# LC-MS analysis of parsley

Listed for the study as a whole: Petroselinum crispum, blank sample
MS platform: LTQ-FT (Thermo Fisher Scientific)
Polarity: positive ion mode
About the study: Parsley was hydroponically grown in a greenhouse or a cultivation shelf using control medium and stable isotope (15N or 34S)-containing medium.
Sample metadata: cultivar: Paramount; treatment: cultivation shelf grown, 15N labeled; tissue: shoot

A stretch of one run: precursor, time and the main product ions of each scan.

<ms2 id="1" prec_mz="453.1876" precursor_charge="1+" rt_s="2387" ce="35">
<mass>409.2713 391.3093 308.2826 307.3362 290.1486 289.1479 272.2302 271.1249 253.1951 145.0218</mass>
<intensity>5.9 3.2 2.5 6.6 31.3 100.0 8.0 30.0 2.4 12.3</intensity>
</ms2>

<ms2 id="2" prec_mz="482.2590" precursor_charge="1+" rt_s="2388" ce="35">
<mass>472.9564 464.2973 463.3696 459.6776 446.2291 445.1814 438.0032 436.0083 421.7950 418.0928 412.8509 400.9966 333.3318 302.0984</mass>
<intensity>67.6 100.0 49.8 28.2 19.7 22.8 27.3 47.7 16.9 22.3 25.7 24.2 17.2 15.8</intensity>
</ms2>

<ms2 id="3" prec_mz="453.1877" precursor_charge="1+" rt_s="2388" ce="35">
<mass>409.2678 307.1939 289.1196 271.1614 253.0578 144.9930</mass>
<intensity>4.4 5.4 100.0 37.3 3.0 12.8</intensity>
</ms2>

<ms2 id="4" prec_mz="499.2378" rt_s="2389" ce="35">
<mass>481.3027 480.4889 463.1223 351.0964 339.0981 336.9897 334.1594 322.9666 321.0594 320.3942 319.1688 317.2573 183.0057 160.8156</mass>
<intensity>66.7 28.1 23.9 20.0 75.1 27.9 28.7 37.7 63.5 50.4 29.3 20.1 24.6 100.0</intensity>
</ms2>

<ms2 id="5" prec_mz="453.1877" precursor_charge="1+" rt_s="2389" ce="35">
<mass>410.3020 409.2932 391.3829 307.2535 290.1821 289.1418 272.1552 271.1571 146.0359 145.1187</mass>
<intensity>2.8 3.8 3.0 5.5 28.6 100.0 12.5 34.3 2.3 11.4</intensity>
</ms2>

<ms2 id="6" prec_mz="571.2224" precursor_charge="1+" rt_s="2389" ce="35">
<mass>553.2787 552.4682 449.3054 437.1972 424.9041 407.0027 394.9766 388.9041 377.1191 359.0043 341.1275 305.2708 248.9952 231.0883</mass>
<intensity>96.9 17.9 9.8 16.7 38.5 33.6 54.5 15.1 100.0 28.5 14.3 8.5 8.6 32.2</intensity>
</ms2>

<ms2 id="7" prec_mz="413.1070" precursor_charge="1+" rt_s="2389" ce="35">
<mass>395.0161 377.2327 359.0247 327.2150 309.2566 251.2481 146.9034</mass>
<intensity>100.0 7.9 3.6 4.6 10.4 2.4 3.3</intensity>
</ms2>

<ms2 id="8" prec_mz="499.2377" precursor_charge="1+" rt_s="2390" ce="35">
<mass>481.0402 463.3477 455.1160 338.9091 337.2498 333.2401 322.7340 321.0041 320.2898 319.2220 301.2802 183.1093 162.8565 142.9798</mass>
<intensity>88.2 14.8 16.0 100.0 22.1 15.7 51.6 72.9 20.3 20.3 16.8 44.8 13.8 18.2</intensity>
</ms2>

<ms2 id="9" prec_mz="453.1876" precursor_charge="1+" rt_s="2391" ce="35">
<mass>410.3114 409.3479 391.3062 307.2127 290.1933 289.1444 272.2124 271.1617 253.1789 146.1208 145.0502</mass>
<intensity>2.2 5.1 2.3 6.0 23.7 100.0 7.8 38.7 2.7 2.1 11.7</intensity>
</ms2>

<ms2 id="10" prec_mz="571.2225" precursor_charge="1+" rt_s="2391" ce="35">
<mass>562.0349 553.2952 552.4598 534.8958 449.3605 424.7849 409.3405 406.9468 395.0827 389.2097 377.0763 359.1465 248.8083 230.9772</mass>
<intensity>14.6 89.4 28.8 18.1 10.8 47.3 10.8 22.2 57.5 14.2 100.0 25.6 9.9 27.3</intensity>
</ms2>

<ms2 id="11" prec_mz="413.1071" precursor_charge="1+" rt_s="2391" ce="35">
<mass>395.1435 394.4775 377.1478 358.9871 327.1245 309.1595 251.0620 205.0793 146.9499</mass>
<intensity>100.0 20.1 13.5 5.3 3.5 16.0 3.8 2.4 4.1</intensity>
</ms2>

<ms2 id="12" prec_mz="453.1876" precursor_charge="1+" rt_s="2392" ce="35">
<mass>409.2016 391.2924 307.2248 289.1120 271.1226 253.2240 145.0766</mass>
<intensity>7.2 2.3 7.2 100.0 35.2 2.7 12.7</intensity>
</ms2>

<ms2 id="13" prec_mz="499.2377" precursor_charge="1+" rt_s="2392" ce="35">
<mass>481.4475 480.7498 454.3334 338.8692 337.0610 333.2957 322.7954 320.9869 320.2100 319.0305 183.0487 162.8970 160.9416 143.0359</mass>
<intensity>26.0 41.8 10.3 100.0 15.2 10.9 43.4 60.1 18.9 26.3 52.2 16.6 71.1 26.1</intensity>
</ms2>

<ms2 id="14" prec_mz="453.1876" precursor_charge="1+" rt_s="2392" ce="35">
<mass>410.3702 409.3038 391.2691 307.1683 290.1395 289.1329 272.2201 271.1667 253.0856 145.0990</mass>
<intensity>2.3 6.5 2.6 6.2 21.8 100.0 6.7 33.1 2.9 12.2</intensity>
</ms2>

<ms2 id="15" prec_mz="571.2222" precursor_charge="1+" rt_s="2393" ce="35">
<mass>561.7776 553.2693 552.4765 535.2148 449.2556 437.1164 424.8348 406.9500 395.1511 389.0352 377.0905 370.7132 359.0627 230.9718</mass>
<intensity>17.4 96.3 26.4 12.3 16.4 13.2 50.0 34.7 55.5 17.9 100.0 12.5 27.8 46.7</intensity>
</ms2>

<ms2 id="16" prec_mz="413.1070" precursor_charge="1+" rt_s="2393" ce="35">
<mass>403.4669 395.0908 394.4413 377.1054 359.0882 327.2563 309.1766 251.1971 204.9611 147.0422</mass>
<intensity>3.1 100.0 18.2 13.9 4.5 5.3 22.6 5.3 2.1 4.3</intensity>
</ms2>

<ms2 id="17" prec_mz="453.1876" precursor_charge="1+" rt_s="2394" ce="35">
<mass>409.3912 307.2781 289.1510 271.1610 253.1064 145.0405</mass>
<intensity>6.6 5.4 100.0 38.0 2.8 11.0</intensity>
</ms2>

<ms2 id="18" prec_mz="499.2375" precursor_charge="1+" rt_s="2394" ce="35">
<mass>481.3028 480.4718 463.1257 339.0201 338.3885 336.9202 333.3177 322.7887 320.8867 318.7994 183.0190 164.9888 160.8762 143.1059</mass>
<intensity>60.7 20.6 19.7 75.5 16.5 30.3 12.6 46.0 100.0 22.4 68.5 16.4 54.1 26.2</intensity>
</ms2>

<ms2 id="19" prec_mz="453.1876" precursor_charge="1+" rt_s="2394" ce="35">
<mass>409.2715 391.1967 307.2239 290.2366 289.1089 272.1061 271.1562 253.1479 145.0127</mass>
<intensity>5.5 2.3 5.7 13.8 100.0 4.7 32.8 2.4 10.5</intensity>
</ms2>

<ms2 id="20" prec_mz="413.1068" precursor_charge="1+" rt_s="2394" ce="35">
<mass>403.4421 395.1647 377.2511 369.1909 359.2441 327.1628 309.1930 251.1763 205.0036 147.0910</mass>
<intensity>2.0 100.0 9.3 2.0 2.8 5.3 25.3 4.7 2.6 4.1</intensity>
</ms2>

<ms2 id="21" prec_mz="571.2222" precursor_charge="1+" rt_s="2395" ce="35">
<mass>562.4504 561.7366 553.0259 535.1534 527.4312 439.2062 424.9174 409.3091 407.0952 395.0399 389.0062 377.1433 359.1966 231.0805</mass>
<intensity>17.3 10.0 100.0 13.1 10.3 12.5 34.3 12.4 18.8 76.5 16.9 95.8 17.2 23.1</intensity>
</ms2>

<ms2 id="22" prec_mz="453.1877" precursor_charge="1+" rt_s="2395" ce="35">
<mass>409.3806 391.3108 307.2169 289.1034 271.1138 253.2684 144.9860</mass>
<intensity>4.3 3.5 4.7 100.0 33.6 2.0 12.1</intensity>
</ms2>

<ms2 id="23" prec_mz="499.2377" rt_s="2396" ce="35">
<mass>481.0840 338.9821 336.9700 322.9677 322.3257 321.0575 320.3134 319.1099 301.0644 183.0952 165.0442 162.9394 160.8078 143.1008</mass>
<intensity>82.7 63.5 19.4 21.9 15.8 59.2 15.8 25.3 12.8 100.0 17.2 14.5 59.2 33.5</intensity>
</ms2>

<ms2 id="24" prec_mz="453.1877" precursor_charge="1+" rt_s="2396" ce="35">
<mass>409.3529 391.2950 307.3008 290.2284 289.1255 272.2763 271.1880 253.2172 145.0433</mass>
<intensity>6.0 2.5 5.7 17.7 100.0 5.2 30.4 2.7 11.6</intensity>
</ms2>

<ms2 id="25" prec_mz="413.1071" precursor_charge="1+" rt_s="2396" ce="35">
<mass>395.1234 376.9576 369.2894 359.0887 327.1533 309.2517 251.2277 205.0224 147.0120</mass>
<intensity>100.0 12.1 2.3 4.7 7.8 29.5 2.4 2.8 3.6</intensity>
</ms2>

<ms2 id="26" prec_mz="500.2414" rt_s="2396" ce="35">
<mass>491.1972 482.2132 456.3739 454.4349 442.0770 432.8392 428.3856 419.1652 412.4498 339.2558 317.0668 308.1517 184.0843 183.0348</mass>
<intensity>16.6 100.0 19.8 15.2 22.4 26.0 17.6 15.7 20.6 19.4 16.1 19.8 46.5 49.0</intensity>
</ms2>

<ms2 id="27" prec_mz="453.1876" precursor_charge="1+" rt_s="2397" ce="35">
<mass>409.2749 307.1516 289.1124 271.1692 253.2490 145.0170</mass>
<intensity>5.8 5.0 100.0 32.0 2.6 12.6</intensity>
</ms2>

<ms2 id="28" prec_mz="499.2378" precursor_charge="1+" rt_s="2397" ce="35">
<mass>481.4902 480.7547 455.1081 339.0512 337.1938 322.8062 320.8866 319.2063 232.1500 183.0833 164.9536 162.8862 160.7965 143.1493</mass>
<intensity>27.3 54.7 12.8 54.8 23.9 35.3 91.3 22.0 17.1 100.0 14.8 28.4 77.9 28.5</intensity>
</ms2>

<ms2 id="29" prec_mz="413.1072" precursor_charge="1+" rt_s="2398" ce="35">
<mass>395.0341 377.0803 359.1361 327.3331 309.1990 251.1292 147.0531</mass>
<intensity>100.0 13.4 2.4 5.7 29.2 4.1 3.4</intensity>
</ms2>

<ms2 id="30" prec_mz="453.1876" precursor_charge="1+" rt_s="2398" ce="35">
<mass>409.2372 391.2040 307.1151 290.1794 289.1485 272.1885 271.1458 253.1675 145.0337</mass>
<intensity>6.7 2.7 5.4 15.4 100.0 5.4 32.6 2.8 12.9</intensity>
</ms2>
